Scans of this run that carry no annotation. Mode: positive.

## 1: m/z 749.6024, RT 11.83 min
BEGIN PEAKS
307.2605 3
331.2573 47
332.2411 6
332.2661 11
379.1731 3
379.2431 5
381.1581 4
381.2589 100
382.2588 17
615.5255 12
616.5628 5
746.5978 3
747.5938 4
749.6031 87
END PEAKS

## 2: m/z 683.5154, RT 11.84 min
BEGIN PEAKS
331.1694 3
331.2586 100
332.1953 3
332.2599 15
333.2650 5
369.3521 3
401.2757 3
401.3188 4
403.3061 3
615.5110 9
616.5177 6
616.5491 8
617.5529 3
680.5909 3
END PEAKS

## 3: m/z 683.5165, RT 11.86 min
BEGIN PEAKS
263.2307 2
307.2632 4
311.2074 2
318.2399 3
331.2577 100
332.2617 17
399.2483 3
401.3105 2
403.2958 4
615.5236 17
616.4892 3
616.5225 4
617.5462 2
680.5764 3
END PEAKS

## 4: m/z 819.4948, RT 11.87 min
BEGIN PEAKS
158.9632 91
159.9669 7
226.9505 69
331.2617 27
332.2578 9
381.2578 55
382.2692 8
749.4638 7
749.6038 100
750.6071 50
751.5391 7
751.6206 15
752.5839 6
816.7029 7
END PEAKS

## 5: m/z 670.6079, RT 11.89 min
BEGIN PEAKS
108.0939 5
318.2023 6
347.2708 5
364.3217 8
385.2456 6
385.3001 7
392.2898 5
405.2699 7
405.3124 7
406.2928 5
668.4186 5
668.5484 10
668.6028 7
670.6029 100
END PEAKS

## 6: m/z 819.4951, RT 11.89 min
BEGIN PEAKS
158.9648 100
226.9512 80
331.2601 33
332.2500 7
381.2580 65
382.2648 19
448.2170 6
615.5266 10
749.4563 11
749.5942 91
750.5215 13
750.6099 56
751.6017 14
817.6424 6
END PEAKS

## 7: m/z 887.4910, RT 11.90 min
BEGIN PEAKS
158.9627 35
226.9506 100
294.9246 7
331.2549 20
332.2596 10
381.2622 18
615.4691 5
615.4979 5
615.5360 6
749.5234 8
749.6065 28
750.5978 17
751.6029 6
884.6633 5
END PEAKS

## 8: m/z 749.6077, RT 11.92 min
BEGIN PEAKS
331.2594 27
332.2672 4
381.2602 100
382.2651 26
383.2669 3
615.5327 6
749.6047 86
END PEAKS

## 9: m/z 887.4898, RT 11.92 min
BEGIN PEAKS
158.9668 40
226.9515 100
227.9556 6
294.9372 11
331.2622 20
381.2611 24
382.2754 5
615.5384 7
616.5386 5
749.6104 42
750.4870 5
750.5473 8
750.5982 22
751.6144 8
END PEAKS

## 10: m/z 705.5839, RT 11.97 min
BEGIN PEAKS
158.9671 15
161.1347 9
184.0731 100
226.9549 44
333.2031 8
335.1238 7
335.2079 12
337.2325 31
421.3042 10
423.3332 8
702.5693 8
703.4583 7
703.5483 31
705.5782 95
END PEAKS

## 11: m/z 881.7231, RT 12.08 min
BEGIN PEAKS
299.1980 12
317.2070 66
318.2136 25
319.2214 14
339.1917 17
575.4623 12
597.4499 11
599.4581 92
600.4698 54
601.4731 32
603.4889 21
878.6934 11
879.7332 15
881.7195 100
END PEAKS

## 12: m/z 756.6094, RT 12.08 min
BEGIN PEAKS
447.3474 24
461.3582 9
471.3584 10
473.3586 36
474.3573 14
685.6382 8
688.6210 100
689.5235 9
689.6282 49
690.5578 7
690.6156 15
690.6424 21
691.6404 9
756.6176 7
END PEAKS

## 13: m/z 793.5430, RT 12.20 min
BEGIN PEAKS
146.9789 16
200.9501 6
226.9511 24
385.8864 7
542.4891 72
543.4883 35
658.6102 8
666.4864 100
667.4816 36
668.4929 11
725.4388 8
725.5528 53
726.5458 19
727.5632 8
END PEAKS

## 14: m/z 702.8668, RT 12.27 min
BEGIN PEAKS
125.0019 2
158.9636 14
184.0728 100
185.0753 5
226.9506 62
227.9564 3
294.9340 3
362.9236 6
430.9162 2
END PEAKS

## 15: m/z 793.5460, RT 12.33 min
BEGIN PEAKS
146.9802 30
158.9671 10
184.0720 39
200.9585 11
226.9496 15
542.4850 84
543.4985 36
666.4774 100
667.3808 9
667.4827 22
725.3877 9
725.5501 66
726.5677 34
727.5262 9
END PEAKS

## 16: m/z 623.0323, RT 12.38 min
BEGIN PEAKS
331.9536 15
351.9626 14
393.9693 25
413.9733 15
415.9751 16
455.9879 19
457.9756 12
475.9909 28
477.9899 38
540.0027 100
540.9846 9
541.0168 11
558.0133 33
623.0303 64
END PEAKS

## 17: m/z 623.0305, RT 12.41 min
BEGIN PEAKS
269.9344 9
289.9420 12
331.9575 16
393.9720 31
413.9807 11
415.9713 18
455.9906 23
475.9866 17
477.9853 58
539.8910 8
540.0033 95
541.0081 13
558.0161 36
623.0305 100
END PEAKS

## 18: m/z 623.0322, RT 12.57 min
BEGIN PEAKS
289.9449 10
331.9504 13
351.9630 11
353.9544 10
393.9701 22
413.9722 15
415.9738 13
455.9882 20
475.9924 25
477.9861 43
540.0069 93
541.0081 15
558.0173 36
623.0334 100
END PEAKS

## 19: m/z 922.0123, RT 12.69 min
BEGIN PEAKS
135.0018 9
301.1394 6
524.9570 5
802.1612 5
875.2756 5
922.0121 100
END PEAKS

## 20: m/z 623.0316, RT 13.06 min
BEGIN PEAKS
289.9432 7
290.9288 6
331.9532 13
351.9611 7
393.9698 27
413.9727 15
415.9725 18
455.9875 24
475.9929 27
477.9884 38
540.0067 100
541.0085 14
558.0176 35
623.0318 91
END PEAKS

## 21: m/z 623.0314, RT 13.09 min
BEGIN PEAKS
289.9405 6
331.9509 12
351.9584 10
393.9689 23
413.9731 14
415.9740 13
455.9877 21
457.9812 7
475.9923 28
477.9883 43
540.0056 100
541.0106 12
558.0181 33
623.0308 93
END PEAKS

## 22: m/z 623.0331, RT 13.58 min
BEGIN PEAKS
289.9372 7
331.9506 11
351.9589 10
393.9688 23
413.9789 15
415.9720 17
455.9832 19
457.9844 7
475.9954 24
477.9879 43
540.0065 100
541.0120 14
558.0150 31
623.0316 92
END PEAKS

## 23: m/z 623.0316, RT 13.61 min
BEGIN PEAKS
289.9430 7
331.9555 14
351.9586 11
393.9726 24
413.9797 14
415.9710 14
455.9848 21
457.9829 6
475.9941 26
477.9873 46
540.0067 100
541.0004 10
558.0178 34
623.0319 98
END PEAKS

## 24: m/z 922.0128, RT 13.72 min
BEGIN PEAKS
565.9793 3
566.7839 2
584.9339 2
635.4901 2
659.0217 2
922.0190 100
END PEAKS

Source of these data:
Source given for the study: animalia
Acquired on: maXis
Preparation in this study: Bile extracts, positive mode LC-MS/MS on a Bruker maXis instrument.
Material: bile
Method: positive mode LC-MS/MS, maXis
Title: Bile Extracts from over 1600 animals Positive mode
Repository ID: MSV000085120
